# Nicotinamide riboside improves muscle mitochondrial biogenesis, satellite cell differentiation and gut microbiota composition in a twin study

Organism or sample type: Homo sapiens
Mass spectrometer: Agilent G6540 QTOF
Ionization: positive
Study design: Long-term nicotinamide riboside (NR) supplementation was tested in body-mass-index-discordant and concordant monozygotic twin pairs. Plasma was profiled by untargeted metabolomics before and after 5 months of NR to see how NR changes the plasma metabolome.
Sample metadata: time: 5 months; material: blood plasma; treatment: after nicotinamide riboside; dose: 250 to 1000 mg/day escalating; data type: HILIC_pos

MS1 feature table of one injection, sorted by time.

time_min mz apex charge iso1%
8.49 111.056 5.7e2 - -
8.49 364.344 5.0e2 - -
8.50 139.050 5.7e2 - -
8.50 103.050 4.8e2 - -
8.51 226.158 8.2e2 - -
8.53 924.017 3.9e2 - -
8.54 570.457 8.4e2 - -
8.54 124.039 4.5e2 - -
8.55 384.345 6.5e2 - -
8.55 428.338 5.2e2 - -
8.56 244.192 6.7e2 - -
8.56 203.064 4.4e2 - -
8.58 600.466 4.2e2 - -
8.59 266.222 4.0e2 - -
8.60 279.162 5.0e2 - -
8.61 453.396 4.2e2 - -
8.61 369.384 3.7e2 - -
8.61 261.961 3.7e2 - -
8.62 237.232 7.0e2 - -
8.62 239.149 4.4e2 - -
8.63 208.131 7.5e2 - -
8.63 165.112 5.0e2 - -
8.64 145.076 5.6e2 - -
8.65 114.091 3.9e2 - -
8.65 211.087 3.7e2 - -
8.66 372.347 4.9e2 - -
8.66 322.286 4.6e2 - -
8.66 675.677 4.3e2 - -
8.67 199.130 6.5e2 - -
8.67 538.538 3.7e2 - -
8.68 225.130 7.0e2 - -
8.68 136.931 6.2e2 - -
8.68 364.343 4.6e2 - -
8.68 398.372 4.1e2 - -
8.68 709.517 3.9e2 - -
8.69 195.185 6.6e2 - -
8.69 272.236 6.3e2 - -
8.69 203.061 4.1e2 - -
8.70 384.403 7.1e2 - -
8.70 556.444 5.5e2 - -
8.70 325.200 5.4e2 - -
8.71 380.336 6.4e2 - -
8.71 137.071 5.2e2 - -
8.72 151.035 4.3e2 - -
8.72 565.565 3.9e2 - -
8.73 152.118 8.7e2 - -
8.73 110.060 3.8e2 - -
8.75 150.111 4.1e2 - -
8.76 112.039 5.9e2 - -
8.76 162.127 4.5e2 - -
8.77 336.323 6.6e2 - -
8.77 571.459 4.4e2 - -
8.77 142.948 4.2e2 - -
8.77 251.184 3.8e2 - -
8.78 214.920 5.5e2 - -
8.79 226.180 5.0e2 - -
8.79 212.142 4.4e2 - -
8.79 239.147 4.2e2 - -
8.80 229.198 5.6e2 - -
8.80 172.955 4.3e2 - -
8.80 340.352 4.0e2 - -
8.81 273.251 5.5e2 - -
8.82 151.093 1.1e3 - -
8.82 157.170 5.8e2 - -
8.82 364.341 4.0e2 - -
8.83 308.293 5.4e2 - -
8.83 565.561 4.5e2 - -
8.83 279.163 4.3e2 - -
8.83 195.149 4.2e2 - -
8.84 419.313 3.7e2 - -
8.85 165.110 5.6e2 - -
8.85 600.468 4.5e2 - -
8.87 211.003 5.1e2 - -
8.87 413.265 4.4e2 - -
8.87 428.339 4.4e2 - -
8.88 272.232 5.6e2 - -
8.88 226.178 4.1e2 - -
8.89 483.409 4.4e2 - -
8.90 437.346 7.9e2 - -
8.91 395.357 4.0e2 - -
8.92 266.223 4.3e2 - -
8.93 482.405 1.0e3 - -
8.93 193.973 6.0e2 - -
8.93 237.233 5.3e2 - -
8.95 210.160 5.5e2 - -
8.96 199.132 7.6e2 - -
8.96 340.348 6.8e2 - -
8.96 707.492 4.6e2 - -
8.96 312.363 3.9e2 - -
8.96 385.352 3.7e2 - -
8.97 394.165 9.6e2 1 35
8.98 350.326 7.6e2 - -
8.98 384.402 7.3e2 - -
8.99 708.509 5.8e2 - -
9.00 340.351 3.8e2 - -
9.01 244.191 1.0e3 - -
9.01 136.930 7.8e2 - -
9.01 237.234 6.8e2 - -
9.01 239.146 4.3e2 - -
9.02 150.112 3.9e2 - -
